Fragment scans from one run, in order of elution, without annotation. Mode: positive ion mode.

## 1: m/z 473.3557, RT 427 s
      m/e   rel_int
===================
  89.0589     0.014
 340.2845     0.009
 371.2191     0.013
 377.2186     0.009
 381.3236     0.013
 382.3236     0.010
 427.3296     0.022
 471.3437     0.015
 473.3569     1.000

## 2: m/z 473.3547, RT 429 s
      m/e   rel_int
===================
  89.0621     0.015
 133.0903     0.023
 149.0656     0.011
 371.2201     0.022
 372.2160     0.011
 381.3260     0.017
 427.3370     0.013
 471.3046     0.012
 473.3581     1.000

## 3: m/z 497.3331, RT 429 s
      m/e   rel_int
===================
  85.1035     0.019
  89.0619     0.028
 133.0889     0.027
 166.0924     0.019
 177.1180     0.042
 371.2210     0.022
 494.3236     0.115
 494.8251     0.092
 495.3231     0.105
 497.3302     1.000

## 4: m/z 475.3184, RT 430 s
      m/e   rel_int
===================
  89.0632     0.036
 133.0907     0.062
 371.2223     0.028
 427.3340     0.023
 472.3106     0.134
 472.8132     0.124
 473.3561     1.000
 475.3179     0.611

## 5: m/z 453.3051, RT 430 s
      m/e   rel_int
===================
  89.0627     0.065
 241.2237     0.026
 277.1085     0.026
 353.2062     0.044
 354.2176     0.037
 428.2820     0.033
 450.2944     0.448
 450.7975     0.211
 451.3049     0.107
 453.3034     1.000

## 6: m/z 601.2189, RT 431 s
      m/e   rel_int
===================
 133.0897     0.029
 233.0844     0.177
 234.0869     0.016
 261.1158     0.013
 365.1460     0.018
 381.1048     0.215
 382.1078     0.047
 479.1777     0.049
 480.1802     0.020
 601.2192     1.000

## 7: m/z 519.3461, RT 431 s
      m/e   rel_int
===================
  89.0625     0.022
 133.0879     0.047
 177.1122     0.023
 227.1293     0.017
 318.2163     0.016
 353.2102     0.015
 516.3365     0.092
 516.8372     0.114
 517.3835     0.653
 519.3444     1.000

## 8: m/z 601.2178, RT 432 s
      m/e   rel_int
===================
 133.0883     0.018
 233.0841     0.139
 261.1147     0.014
 365.1460     0.017
 381.1030     0.199
 382.1075     0.037
 479.1808     0.122
 480.1803     0.037
 599.3624     0.018
 601.2191     1.000

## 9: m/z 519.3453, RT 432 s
      m/e   rel_int
===================
  89.0615     0.026
 133.0853     0.030
 144.0775     0.018
 177.1157     0.025
 516.3326     0.081
 516.8368     0.069
 517.3828     0.725
 519.3449     1.000

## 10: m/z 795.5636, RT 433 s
      m/e   rel_int
===================
 793.5411     0.016
 795.5623     1.000

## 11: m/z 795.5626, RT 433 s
      m/e   rel_int
===================
 133.0916     0.006
 793.5406     0.014
 795.5626     1.000

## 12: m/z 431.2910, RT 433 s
      m/e   rel_int
===================
  89.0616     0.043
 133.0884     0.060
 183.0819     0.028
 207.0557     0.031
 251.0927     0.028
 277.1042     0.028
 428.2819     0.252
 428.7828     0.253
 429.3291     1.000
 431.2894     0.344

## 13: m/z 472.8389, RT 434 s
      m/e   rel_int
===================
  87.0461     0.356
  89.0635     1.000
 133.0902     0.865
 154.0920     0.382
 177.1152     0.731
 251.0611     0.311
 251.0843     0.438
 277.1089     0.311
 427.3263     0.348
 450.2975     0.644

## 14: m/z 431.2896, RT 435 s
      m/e   rel_int
===================
  89.0626     0.046
 233.0745     0.029
 277.1016     0.033
 321.1251     0.034
 406.2721     0.031
 406.7675     0.034
 428.2779     0.272
 428.7831     0.317
 429.3290     1.000
 431.2904     0.556

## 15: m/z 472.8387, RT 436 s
      m/e   rel_int
===================
  85.1063     0.586
  89.0620     0.809
 133.0897     1.000
 177.1160     0.757
 233.0789     0.415
 375.2170     0.462
 450.2935     0.495
 470.2932     0.657
 470.8028     0.419
 471.3028     0.433

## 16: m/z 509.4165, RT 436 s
      m/e   rel_int
===================
  71.0903     0.040
  85.1013     0.051
  89.0642     0.251
  99.1192     0.040
 133.0890     0.300
 177.1172     0.075
 283.1814     0.049
 327.2073     0.073
 483.3015     0.042
 507.3406     1.000

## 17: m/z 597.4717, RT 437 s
      m/e   rel_int
===================
  85.1032     0.161
  89.0623     0.450
 133.0891     1.000
 149.0629     0.249
 163.0791     0.161
 177.1153     0.450
 233.0839     0.237
 381.1033     0.354
 479.1783     0.240
 595.3867     0.421

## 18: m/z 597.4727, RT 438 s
      m/e   rel_int
===================
  89.0626     0.320
 133.0888     1.000
 149.0639     0.085
 177.1157     0.358
 233.0854     0.192
 315.2965     0.077
 381.1065     0.331
 415.2664     0.121
 479.1798     0.135
 595.3953     0.272

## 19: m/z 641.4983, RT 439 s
      m/e   rel_int
===================
  71.0879     0.089
  89.0634     0.424
 131.0726     0.081
 133.0892     1.000
 134.0914     0.081
 177.1180     0.290
 221.1416     0.139
 459.2974     0.080
 597.4764     0.096
 639.4213     0.203

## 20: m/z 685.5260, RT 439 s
      m/e   rel_int
===================
  89.0631     0.430
 111.1215     0.080
 117.0953     0.078
 133.0892     1.000
 177.1171     0.501
 221.1409     0.089
 315.2961     0.096
 682.4230     0.099
 683.4507     0.203
 683.9286     0.093

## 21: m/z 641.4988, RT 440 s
      m/e   rel_int
===================
  71.0899     0.086
  85.1032     0.091
  89.0625     0.647
 127.1511     0.065
 133.0891     1.000
 177.1173     0.363
 221.1426     0.109
 592.3892     0.067
 638.4166     0.113
 639.3994     0.185

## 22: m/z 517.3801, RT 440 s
      m/e   rel_int
===================
  89.0627     0.015
 133.0902     0.012
 144.0796     0.007
 289.1701     0.008
 377.2434     0.007
 514.3329     0.010
 514.8242     0.011
 515.3209     0.010
 515.3625     0.010
 517.3840     1.000

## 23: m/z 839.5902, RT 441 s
      m/e   rel_int
===================
 837.5761     0.009
 839.5910     1.000

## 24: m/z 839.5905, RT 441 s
      m/e   rel_int
===================
 133.0883     0.006
 839.5905     1.000

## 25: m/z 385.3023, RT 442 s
      m/e   rel_int
===================
 163.0301     0.017
 205.1006     0.018
 207.0551     0.051
 233.0749     0.017
 251.0850     0.061
 277.1019     0.044
 321.1308     0.023
 362.2406     0.045
 362.7424     0.044
 385.3026     1.000

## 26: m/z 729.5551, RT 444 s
      m/e   rel_int
===================
  85.1042     0.096
  89.0621     0.502
 127.1505     0.090
 133.0893     1.000
 177.1161     0.386
 183.2145     0.160
 221.1451     0.098
 265.1689     0.071
 663.4847     0.110
 727.4586     0.075

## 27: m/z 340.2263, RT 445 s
      m/e   rel_int
===================
 105.0368     0.188
 163.0780     0.125
 181.0442     0.121
 207.0578     0.254
 227.1094     0.108
 233.0749     0.150
 251.0848     0.306
 277.1035     0.210
 318.2152     0.153
 340.2269     1.000

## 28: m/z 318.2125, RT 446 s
      m/e   rel_int
===================
 149.0631     0.229
 150.0660     0.208
 161.0689     0.202
 183.0831     0.167
 207.0588     0.211
 233.0741     0.177
 251.0847     0.227
 277.1005     0.201
 296.2006     0.121
 318.2122     1.000

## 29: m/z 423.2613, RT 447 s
      m/e   rel_int
===================
 134.9872     0.082
 152.9982     0.411
 162.9828     0.329
 180.9938     1.000
 181.9969     0.050
 199.0046     0.164
 237.0587     0.054

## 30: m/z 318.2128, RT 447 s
      m/e   rel_int
===================
 149.0621     0.219
 150.0647     0.243
 161.0711     0.134
 207.0596     0.222
 227.1088     0.127
 233.0753     0.173
 251.0845     0.354
 277.1014     0.176
 296.2000     0.146
 318.2127     1.000

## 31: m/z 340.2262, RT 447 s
      m/e   rel_int
===================
 105.0362     0.279
 163.0791     0.438
 207.0600     0.219
 233.0738     0.167
 251.0864     0.288
 277.1018     0.160
 280.2692     0.400
 298.2780     0.604
 318.2115     0.142
 340.2256     1.000

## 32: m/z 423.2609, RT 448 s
      m/e   rel_int
===================
 134.9871     0.104
 152.9983     0.470
 162.9830     0.349
 180.9939     1.000
 181.9966     0.041
 199.0046     0.176
 237.0572     0.042

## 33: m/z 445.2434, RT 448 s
      m/e   rel_int
===================
 179.0723     0.028
 259.0398     0.028
 315.1045     0.031
 333.1143     0.021
 389.1795     0.050
 443.3450     1.000
 445.2432     0.104

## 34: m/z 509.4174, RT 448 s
      m/e   rel_int
===================
  85.1049     0.114
  89.0620     0.726
 133.0891     1.000
 134.0936     0.161
 177.1168     0.336
 296.2016     0.369
 296.6986     0.189
 367.0926     0.147
 441.1685     0.141
 507.3198     0.225

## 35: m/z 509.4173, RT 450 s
      m/e   rel_int
===================
  85.1035     0.100
  89.0631     0.524
 133.0894     1.000
 177.1165     0.252
 296.2020     0.154
 296.7061     0.103
 327.2054     0.094
 367.0907     0.096
 441.1638     0.064
 507.3200     0.157

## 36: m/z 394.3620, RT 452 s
      m/e   rel_int
===================
  85.1052     0.273
  89.0635     0.345
 133.0899     1.000
 134.0937     0.191
 151.1012     0.218
 159.1192     0.271
 161.0666     0.180
 195.1278     0.643
 207.0218     0.207
 377.3356     0.182

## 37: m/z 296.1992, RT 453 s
      m/e   rel_int
===================
 161.0694     0.148
 163.0313     0.289
 183.0810     0.191
 189.0481     0.143
 205.0928     0.138
 207.0582     0.436
 233.0730     0.187
 251.0854     0.375
 277.1013     0.316
 296.1984     1.000

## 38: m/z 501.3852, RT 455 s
      m/e   rel_int
===================
 117.0938     0.008
 415.1880     0.013
 433.2034     0.010
 443.3389     0.035
 444.3432     0.010
 459.3061     0.010
 498.3380     0.010
 499.3118     0.008
 499.3546     0.014
 501.3861     1.000

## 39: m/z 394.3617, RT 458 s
      m/e   rel_int
===================
  89.0618     0.792
 133.0883     0.946
 151.0969     0.316
 195.1267     1.000

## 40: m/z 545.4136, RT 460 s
      m/e   rel_int
===================
 125.1004     0.007
 337.1110     0.026
 341.3348     0.008
 342.3342     0.007
 487.3619     0.007
 503.3355     0.008
 542.4487     0.007
 543.3441     0.010
 543.3958     0.026
 545.4137     1.000

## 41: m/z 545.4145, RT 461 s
      m/e   rel_int
===================
  89.0623     0.006
 337.1118     0.037
 338.1169     0.007
 503.3359     0.006
 543.3287     0.009
 543.3927     0.016
 545.4142     1.000

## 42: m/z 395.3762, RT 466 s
      m/e   rel_int
===================
 105.0711     0.218
 107.0882     0.248
 131.0882     0.232
 133.1050     0.370
 145.1062     0.690
 147.1190     0.601
 159.1211     1.000
 185.1399     0.220
 199.1526     0.225
 395.3775     0.761

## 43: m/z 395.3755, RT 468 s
      m/e   rel_int
===================
 109.1022     0.335
 131.0900     0.359
 133.1074     0.435
 135.1191     0.252
 145.1040     1.000
 147.1204     0.475
 159.1160     0.575
 213.1698     0.267
 227.1847     0.272
 395.3788     0.653

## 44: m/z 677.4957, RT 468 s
      m/e   rel_int
===================
 337.1120     0.357
 338.1140     0.075
 365.1435     0.591
 366.1474     0.157
 367.1456     0.015
 675.4475     0.026
 677.4952     1.000

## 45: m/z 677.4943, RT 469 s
      m/e   rel_int
===================
 337.1119     0.420
 338.1159     0.065
 365.1432     0.753
 366.1462     0.142
 674.4456     0.017
 675.4162     0.032
 675.4594     0.026
 677.4946     1.000

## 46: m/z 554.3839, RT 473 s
      m/e   rel_int
===================
 337.1125     0.036
 551.3787     0.083
 552.3746     0.056
 554.3809     1.000

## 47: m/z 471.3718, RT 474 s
      m/e   rel_int
===================
 425.3480     0.045
 453.3462     0.070
 454.3530     0.068
 469.3486     0.051
 471.3734     1.000

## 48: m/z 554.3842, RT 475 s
      m/e   rel_int
===================
 337.1184     0.048
 551.3857     0.171
 554.3821     1.000

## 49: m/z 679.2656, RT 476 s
      m/e   rel_int
===================
 337.1120     0.484
 338.1116     0.118
 365.1431     1.000
 366.1456     0.183
 367.1463     0.023
 677.4926     0.559

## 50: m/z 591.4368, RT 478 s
      m/e   rel_int
===================
 411.3703     1.000
 412.3735     0.411
 413.3792     0.068
 429.3816     0.042
 430.3844     0.022
 589.4386     0.716
 591.4376     0.048

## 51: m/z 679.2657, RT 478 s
      m/e   rel_int
===================
 337.1105     0.521
 338.1137     0.105
 365.1433     1.000
 366.1451     0.235
 367.1468     0.023
 677.4935     0.828

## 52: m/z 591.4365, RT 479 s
      m/e   rel_int
===================
 337.1111     0.044
 411.3715     1.000
 412.3744     0.318
 413.3769     0.050
 429.3882     0.044
 589.4409     0.608
 591.4369     0.038

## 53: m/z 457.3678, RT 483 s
      m/e   rel_int
===================
 107.0894     0.087
 135.1207     0.077
 175.1523     0.080
 421.3539     0.702
 422.3617     0.163
 423.3592     0.077
 437.3502     0.199
 439.3657     0.193
 440.3691     0.080
 455.3616     1.000

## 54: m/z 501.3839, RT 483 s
      m/e   rel_int
===================
 499.2972     0.013
 499.3488     0.014
 501.3855     1.000

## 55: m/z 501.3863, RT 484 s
      m/e   rel_int
===================
 442.2206     0.006
 498.2824     0.010
 499.3264     0.010
 499.3826     0.012
 501.3857     1.000

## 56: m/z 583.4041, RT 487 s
      m/e   rel_int
===================
  90.0686     0.033
 227.1349     0.032
 267.1602     0.046
 483.3758     0.070
 484.3769     0.036
 558.0277     0.055
 580.4014     0.047
 581.3575     0.035
 581.4012     0.050
 583.4050     1.000

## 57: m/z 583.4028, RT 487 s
      m/e   rel_int
===================
  89.0613     0.032
 267.1631     0.034
 483.3748     0.033
 581.2982     0.026
 581.4018     0.065
 583.4037     1.000

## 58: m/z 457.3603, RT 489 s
      m/e   rel_int
===================
 109.1053     0.017
 149.0614     0.023
 215.1454     0.016
 421.3540     0.088
 422.3628     0.026
 437.3441     0.038
 438.3532     0.016
 439.3638     0.017
 455.3613     0.151
 457.3580     1.000

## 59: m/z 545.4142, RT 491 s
      m/e   rel_int
===================
 135.1189     0.025
 337.1125     0.107
 543.3336     0.076
 543.3779     0.035
 545.4125     1.000

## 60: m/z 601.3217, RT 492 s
      m/e   rel_int
===================
 179.0712     0.109
 259.0382     0.127
 315.1017     0.372
 471.1834     0.110
 499.2538     0.100
 527.2465     0.161
 528.2529     0.044
 545.2592     0.167
 546.2604     0.047
 601.3226     1.000

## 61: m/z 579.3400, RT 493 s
      m/e   rel_int
===================
 180.9933     0.400
 199.0020     0.081
 216.9914     0.091
 219.0089     0.096
 235.0034     0.350
 237.0553     0.102
 244.9881     0.179
 262.9992     1.000
 319.0602     0.112
 449.2033     0.068

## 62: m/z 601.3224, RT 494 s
      m/e   rel_int
===================
 179.0708     0.124
 259.0388     0.150
 315.1029     0.372
 471.1822     0.096
 499.2519     0.104
 501.2688     0.044
 527.2480     0.139
 545.2586     0.165
 546.2636     0.040
 601.3221     1.000

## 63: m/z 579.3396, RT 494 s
      m/e   rel_int
===================
 180.9926     0.446
 216.9934     0.087
 219.0086     0.100
 235.0042     0.371
 237.0569     0.092
 244.9881     0.221
 262.9997     1.000
 264.0032     0.106
 319.0631     0.150
 449.2015     0.091

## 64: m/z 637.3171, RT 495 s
      m/e   rel_int
===================
 147.1197     0.060
 337.0304     0.246
 393.0940     0.356
 394.0990     0.065
 525.1887     0.293
 526.1958     0.109
 581.2535     1.000
 582.2580     0.353
 583.2618     0.060
 637.3174     0.378

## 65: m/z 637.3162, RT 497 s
      m/e   rel_int
===================
 147.1190     0.089
 337.0297     0.311
 393.0934     0.413
 394.0978     0.062
 525.1906     0.358
 526.1930     0.102
 581.2529     1.000
 582.2563     0.344
 583.2613     0.071
 637.3173     0.387

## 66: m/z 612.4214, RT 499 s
      m/e   rel_int
===================
 317.1713     0.028
 609.4208     0.034
 609.9219     0.034
 610.4216     0.028
 612.4230     1.000

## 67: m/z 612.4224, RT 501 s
      m/e   rel_int
===================
 283.2659     0.033
 315.0977     0.022
 317.1747     0.029
 337.1091     0.022
 389.1758     0.023
 543.2381     0.028
 561.2657     0.026
 609.4102     0.058
 612.4237     1.000

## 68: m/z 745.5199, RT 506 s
      m/e   rel_int
===================
 337.1173     0.026
 743.4654     0.039
 743.5159     0.021
 745.5193     1.000

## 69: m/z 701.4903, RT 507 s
      m/e   rel_int
===================
 365.1408     0.041
 699.4654     0.036
 701.4925     1.000

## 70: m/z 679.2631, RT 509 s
      m/e   rel_int
===================
 309.2926     0.024
 337.1094     0.558
 338.1136     0.123
 365.1423     1.000
 366.1472     0.262
 367.1511     0.024
 676.4808     0.021
 677.4342     0.031

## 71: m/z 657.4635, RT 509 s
      m/e   rel_int
===================
 654.4643     0.028
 655.4605     0.038
 657.4651     1.000

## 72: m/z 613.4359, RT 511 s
      m/e   rel_int
===================
 317.1787     0.107
 318.1843     0.037
 427.3619     0.059
 505.2724     0.031
 611.4163     0.497
 611.8585     0.033
 611.9206     0.285
 613.4402     1.000

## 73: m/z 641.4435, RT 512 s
      m/e   rel_int
===================
 325.2027     0.086
 326.2066     0.034
 337.1111     0.076
 638.4280     0.041
 639.4238     0.089
 641.4449     1.000

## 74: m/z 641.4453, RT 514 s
      m/e   rel_int
===================
 117.0939     0.018
 325.2028     0.036
 337.1053     0.026
 638.9229     0.017
 639.4133     0.026
 639.4815     0.016
 641.4446     1.000

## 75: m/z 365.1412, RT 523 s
      m/e   rel_int
===================
 131.0839     0.076
 145.1011     0.050
 159.1202     0.081
 199.1440     0.058
 243.1005     0.117
 365.1411     1.000

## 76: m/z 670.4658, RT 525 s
      m/e   rel_int
===================
 117.0941     0.029
 667.4120     0.051
 667.4712     0.024
 667.5363     0.040
 668.4216     0.039
 668.5278     0.030
 670.4666     1.000

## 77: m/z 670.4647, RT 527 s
      m/e   rel_int
===================
 117.0915     0.016
 365.1306     0.015
 667.4174     0.042
 667.4863     0.024
 667.5230     0.027
 668.4088     0.022
 668.5197     0.018
 670.4643     1.000

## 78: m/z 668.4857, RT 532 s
      m/e   rel_int
===================
 665.4999     1.000
 666.4276     0.609
 666.4789     0.781
 668.4940     0.789

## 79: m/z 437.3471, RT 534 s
      m/e   rel_int
===================
 121.1013     0.039
 137.1348     0.029
 149.0954     0.038
 177.1662     0.031
 233.1939     0.041
 235.1725     0.034
 287.2393     0.106
 419.3386     0.028
 423.3715     0.032
 437.3479     1.000

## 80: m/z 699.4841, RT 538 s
      m/e   rel_int
===================
 117.0923     0.026
 157.1025     0.015
 337.1112     0.026
 389.2623     0.015
 505.3388     0.017
 699.4846     1.000

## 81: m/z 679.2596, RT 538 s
      m/e   rel_int
===================
 157.1244     0.042
 175.1357     0.029
 337.0570     0.021
 337.1089     0.484
 338.1097     0.137
 365.1396     1.000
 366.1421     0.233
 367.1421     0.034
 677.4497     0.025

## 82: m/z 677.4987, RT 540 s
      m/e   rel_int
===================
  87.0465     0.031
 108.0865     0.053
 117.0917     0.041
 157.1217     0.032
 175.1351     0.046
 337.1094     0.445
 338.1087     0.066
 365.1399     1.000
 366.1432     0.179
 367.1500     0.027

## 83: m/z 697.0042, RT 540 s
      m/e   rel_int
===================
 117.0946     0.696
 233.1743     0.388
 337.1096     1.000
 389.2590     0.467
 447.2954     0.570
 505.3329     0.551
 693.4568     0.444
 694.4645     0.580
 695.4813     0.743

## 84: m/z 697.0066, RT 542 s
      m/e   rel_int
===================
 117.0931     0.534
 186.1276     0.602
 331.2133     0.502
 337.1080     1.000
 384.3314     0.649
 447.2918     0.675
 505.3376     0.555
 621.4244     0.565
 693.4641     0.754
 694.4770     0.519

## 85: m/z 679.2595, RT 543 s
      m/e   rel_int
===================
  87.0410     0.023
 108.0886     0.023
 115.0766     0.039
 157.1251     0.027
 337.1096     0.361
 338.1115     0.091
 365.1404     1.000
 366.1432     0.212
 367.1456     0.034
 677.4474     0.038

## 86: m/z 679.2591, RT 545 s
      m/e   rel_int
===================
 117.0933     0.023
 337.1091     0.475
 338.1130     0.083
 365.1402     1.000
 366.1425     0.203
 367.1418     0.035
 381.3878     0.072
 645.6392     0.075
 677.4002     0.025
 677.4579     0.054

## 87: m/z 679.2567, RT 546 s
      m/e   rel_int
===================
 337.1076     0.473
 338.1125     0.103
 365.1403     1.000
 366.1451     0.219
 367.1447     0.039
 381.3882     0.166
 382.3927     0.035
 645.6366     0.194
 646.6385     0.063
 677.4519     0.040

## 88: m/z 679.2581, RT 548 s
      m/e   rel_int
===================
 337.1088     0.552
 338.1086     0.112
 365.1396     1.000
 366.1436     0.186
 367.1442     0.032
 381.3892     0.105
 382.3989     0.026
 645.6331     0.108
 646.6390     0.044
 677.4352     0.034

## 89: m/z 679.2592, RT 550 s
      m/e   rel_int
===================
 337.1078     0.458
 338.1125     0.104
 339.1143     0.021
 365.1391     1.000
 366.1425     0.240
 367.1439     0.026
 381.3904     0.090
 645.6400     0.084
 646.6398     0.044
 677.4608     0.034

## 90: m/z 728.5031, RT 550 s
      m/e   rel_int
===================
 337.1099     0.020
 447.2989     0.015
 505.3396     0.022
 725.4370     0.011
 725.4984     0.099
 725.8414     0.155
 726.1732     0.073
 726.5074     0.059
 726.8436     0.022
 728.5047     1.000

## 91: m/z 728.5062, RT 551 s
      m/e   rel_int
===================
 186.1270     0.013
 447.2924     0.012
 505.3471     0.012
 563.3839     0.014
 725.5029     0.093
 725.8348     0.133
 726.1736     0.100
 726.5059     0.036
 726.8386     0.011
 728.5041     1.000

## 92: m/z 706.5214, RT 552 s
      m/e   rel_int
===================
 108.0882     0.118
 115.0764     0.181
 117.0904     0.295
 137.1070     0.109
 157.1238     0.195
 175.1348     0.271
 233.1752     0.113
 365.1403     1.000
 366.1385     0.205
 367.1438     0.108

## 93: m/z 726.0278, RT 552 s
      m/e   rel_int
===================
 117.0933     0.640
 157.1059     0.493
 233.1769     0.600
 389.2522     0.786
 409.2716     0.809
 447.3010     0.591
 563.3776     0.444
 723.4013     1.000
 724.4031     0.764
 724.4780     0.538

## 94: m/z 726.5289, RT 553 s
      m/e   rel_int
===================
 117.0935     0.242
 175.1367     0.144
 337.1053     1.000
 389.2527     0.388
 447.2964     0.273
 563.3792     0.254
 621.4286     0.193
 723.4136     0.363
 723.6111     0.141
 724.4065     0.135

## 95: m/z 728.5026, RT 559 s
      m/e   rel_int
===================
 337.1093     0.090
 338.1092     0.033
 505.3363     0.034
 725.4150     0.065
 725.5032     0.300
 725.8361     0.424
 726.1689     0.345
 726.5052     0.184
 726.8443     0.065
 728.5011     1.000

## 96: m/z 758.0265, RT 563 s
      m/e   rel_int
===================
 117.0927     0.013
 186.1247     0.014
 233.1779     0.018
 389.2531     0.022
 505.3409     0.019
 621.4258     0.013
 679.4775     0.014
 756.4445     0.012
 756.5163     0.052
 758.0276     1.000

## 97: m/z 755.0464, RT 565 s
      m/e   rel_int
===================
 115.0759     0.420
 117.0899     0.733
 337.1068     1.000
 389.2536     0.856
 505.3352     0.625
 563.3787     0.600
 679.4761     0.621
 680.4683     0.390
 737.5003     0.400

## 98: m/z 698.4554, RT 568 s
      m/e   rel_int
===================
 282.2793     0.046
 337.1080     0.113
 384.3325     0.104
 417.2576     0.041
 477.1855     0.040
 675.4491     0.076
 675.9789     0.040
 681.6616     0.040
 698.4567     1.000

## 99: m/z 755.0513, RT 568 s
      m/e   rel_int
===================
 337.1083     1.000
 445.2798     0.905
 447.2911     0.831
 505.3371     0.853
 506.3387     0.895
 563.3755     0.811

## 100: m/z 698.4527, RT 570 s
      m/e   rel_int
===================
 190.9058     0.055
 384.3333     0.062
 675.4532     0.058
 698.4543     1.000

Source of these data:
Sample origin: Homo sapiens
Instrument: maXis
Study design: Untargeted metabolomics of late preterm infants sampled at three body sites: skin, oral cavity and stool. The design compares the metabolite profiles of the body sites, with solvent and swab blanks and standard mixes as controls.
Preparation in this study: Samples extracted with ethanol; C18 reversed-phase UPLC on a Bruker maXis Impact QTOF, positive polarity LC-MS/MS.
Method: C18 RP-UPLC maXis Impact positive mode
Material: skin swab
Clinical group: healthy late preterm infant
